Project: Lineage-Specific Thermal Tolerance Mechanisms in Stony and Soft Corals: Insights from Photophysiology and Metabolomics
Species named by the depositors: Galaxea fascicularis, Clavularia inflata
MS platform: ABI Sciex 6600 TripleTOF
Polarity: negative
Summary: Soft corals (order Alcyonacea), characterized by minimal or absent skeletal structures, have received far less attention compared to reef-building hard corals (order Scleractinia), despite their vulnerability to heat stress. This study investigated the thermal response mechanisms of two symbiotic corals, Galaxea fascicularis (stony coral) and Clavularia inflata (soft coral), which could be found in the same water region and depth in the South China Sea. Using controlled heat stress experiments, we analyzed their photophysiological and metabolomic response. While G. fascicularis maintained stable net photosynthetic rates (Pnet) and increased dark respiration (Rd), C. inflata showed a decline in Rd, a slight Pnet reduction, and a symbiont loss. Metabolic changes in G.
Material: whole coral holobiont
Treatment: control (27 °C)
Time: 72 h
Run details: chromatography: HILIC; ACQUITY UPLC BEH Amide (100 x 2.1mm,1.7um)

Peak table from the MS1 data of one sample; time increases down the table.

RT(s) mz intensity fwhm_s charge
23 597.184 2.9e6 3 -
23 174.020 2.6e6 4 -
23 208.062 1.8e6 6 -
23 334.105 1.2e7 4 -
23 186.031 1.2e7 6 -
23 142.051 1.1e7 3 -
23 291.099 1.0e7 3 -
23 409.125 9.7e6 3 -
23 545.189 7.5e6 3 -
23 348.120 6.9e6 4 -
23 446.121 5.3e6 3 -
23 359.088 3.8e6 5 -
23 478.147 3.3e6 4 -
23 242.058 2.7e6 6 -
23 305.078 2.2e6 9 -
24 428.120 1.0e7 2 -
24 163.015 9.6e6 3 -
24 448.137 8.7e6 4 -
24 261.052 7.8e6 3 -
24 481.147 7.6e6 3 -
24 204.067 7.3e6 3 -
24 137.012 7.2e6 3 -
24 407.110 5.5e6 5 -
24 319.057 5.0e6 3 -
24 284.966 4.4e6 3 -
24 288.063 4.2e6 5 -
24 544.256 4.2e6 4 -
25 473.157 1.3e7 3 -
25 566.200 1.2e7 3 -
25 235.101 1.1e7 4 -
25 115.030 9.4e6 4 -
25 309.073 8.8e6 5 -
25 256.109 8.8e6 3 -
25 467.131 8.3e6 3 -
25 552.184 8.2e6 4 1
25 229.098 7.2e6 3 -
25 168.030 6.7e6 5 -
25 353.200 6.6e6 3 -
25 187.051 6.5e6 5 -
25 330.110 6.5e6 3 -
25 173.036 6.1e6 4 -
25 254.094 5.9e6 4 -
25 143.025 4.6e6 4 -
25 227.082 3.7e6 3 -
25 630.078 3.7e6 3 -
25 271.072 3.0e6 5 -
25 107.001 2.8e6 3 -
25 216.981 1.1e7 4 -
25 110.001 8.9e6 5 -
25 605.210 8.5e6 6 -
25 367.115 8.4e6 5 -
25 252.088 8.1e6 5 -
25 84.009 7.2e6 5 -
25 219.041 6.5e6 5 -
25 314.115 6.4e6 3 -
25 250.125 5.9e6 4 -
25 113.037 5.5e6 3 -
25 90.035 4.2e6 6 -
25 229.062 3.6e6 5 -
25 288.197 3.0e6 8 -
25 347.052 2.3e6 4 -
26 240.051 1.1e7 4 -
26 591.195 9.5e6 4 -
26 198.077 8.4e6 3 -
26 393.094 8.4e6 6 -
26 322.104 8.0e6 3 -
26 121.006 7.9e6 3 -
26 82.006 6.6e6 5 -
26 248.093 5.6e6 4 -
26 230.997 5.6e6 5 -
26 573.184 4.1e6 3 -
26 106.030 3.8e6 7 -
26 145.041 3.0e6 3 -
26 157.041 2.6e6 3 -
26 433.173 2.6e6 3 -
26 167.048 2.5e6 5 -
27 403.195 1.2e7 2 -
27 308.125 1.0e7 5 -
27 282.186 9.3e6 3 -
27 261.088 9.1e6 5 -
27 647.184 3.9e6 3 -
27 265.119 3.9e6 3 -
27 244.109 3.8e6 3 -
27 99.028 3.5e6 4 -
27 131.061 2.1e6 3 -
27 183.012 1.2e7 3 -
27 131.025 1.1e7 3 -
27 236.068 9.6e6 4 -
27 416.183 9.5e6 3 -
27 441.152 8.9e6 4 -
27 105.046 8.0e6 3 -
27 125.024 7.3e6 6 -
27 493.300 6.9e6 3 -
27 80.014 5.6e6 5 -
27 507.315 4.4e6 5 -
27 159.056 3.6e6 5 -
27 163.040 3.2e6 5 -
28 427.136 1.2e7 5 1
28 383.073 1.1e7 4 -
28 303.099 1.1e7 5 -
28 439.136 1.1e7 4 1
28 199.061 9.8e6 3 -
28 423.014 7.8e6 6 -
28 337.185 6.5e6 3 -
28 206.070 4.5e6 5 -
28 473.168 3.9e6 3 -
28 419.108 3.3e6 5 -
28 188.047 3.3e6 5 -
28 150.998 3.1e6 14 -
28 258.098 3.0e6 6 -
28 301.082 2.0e6 4 -
28 453.152 1.3e7 4 -
28 480.162 1.3e7 3 -
28 209.075 1.1e7 3 -
28 121.017 1.0e7 4 -
28 309.153 9.1e6 3 -
28 192.067 8.9e6 5 -
28 271.039 8.2e6 2 -
28 314.213 5.9e6 5 -
28 185.046 5.9e6 3 -
28 169.051 5.3e6 3 -
28 392.146 4.9e6 3 -
28 162.020 4.9e6 5 -
28 169.014 4.7e6 5 -
28 273.088 3.2e6 9 -
28 295.137 3.1e6 3 -
28 153.019 1.9e6 3 -
29 105.009 1.3e7 3 -
29 455.255 9.6e6 4 -
29 505.158 6.3e6 3 -
29 415.260 5.8e6 3 -
29 724.309 3.4e6 3 -
29 116.025 2.7e6 5 -
30 129.056 1.3e7 3 -
30 466.147 1.2e7 3 -
30 563.200 1.2e7 7 1
30 274.003 8.8e6 3 -
30 196.011 5.5e6 3 -
30 275.169 4.3e6 3 -
30 286.181 1.3e7 7 1
30 549.184 1.2e7 4 -
30 266.067 1.1e7 3 -
30 362.136 1.1e7 3 -
30 210.077 1.0e7 5 -
30 309.174 9.9e6 3 -
30 208.049 8.7e6 3 -
30 134.000 8.1e6 15 -
30 183.041 7.2e6 5 -
30 217.098 6.2e6 5 -
30 447.152 5.7e6 7 -
30 346.202 5.5e6 5 -
30 287.114 4.0e6 5 -
30 538.205 3.9e6 9 -
30 141.019 3.8e6 3 -
30 304.155 3.6e6 5 -
30 362.197 3.5e6 5 -
30 364.213 3.2e6 6 -
30 303.200 2.6e6 3 -
30 199.025 2.2e6 5 -
30 180.050 2.0e6 6 -
31 240.051 1.3e7 4 -
31 412.249 1.3e7 6 1
31 252.051 1.3e7 3 -
31 269.078 1.2e7 6 -
31 196.062 1.0e7 4 -
31 411.113 8.9e6 3 -
31 173.036 8.6e6 3 -
31 663.252 6.7e6 3 -
31 153.043 5.3e6 5 -
31 157.041 5.0e6 3 -
31 109.017 4.8e6 3 -
31 552.220 4.4e6 7 -
31 360.218 4.0e6 3 -
31 113.024 3.7e6 3 -
31 378.131 3.2e6 3 -
31 321.109 2.6e6 3 -
32 178.051 1.2e7 4 -
32 248.068 1.1e7 3 -
32 298.093 1.0e7 4 -
32 130.051 9.2e6 3 -
32 79.957 9.0e6 5 -
32 255.099 8.4e6 3 -
32 277.083 7.1e6 7 -
32 202.062 7.1e6 2 -
32 255.063 4.5e6 6 -
32 178.015 3.7e6 5 -
32 538.168 3.1e6 4 -
32 98.956 1.1e7 3 -
32 244.073 9.2e6 6 -
32 231.078 9.0e6 3 -
32 617.210 8.7e6 3 -
32 125.991 8.3e6 3 -
32 204.078 6.9e6 3 -
32 545.156 6.9e6 3 -
32 251.067 4.7e6 7 -
32 115.030 4.3e6 3 -
32 143.035 4.0e6 3 -
33 155.046 1.3e7 3 -
33 87.009 1.2e7 5 -
33 434.157 1.1e7 3 -
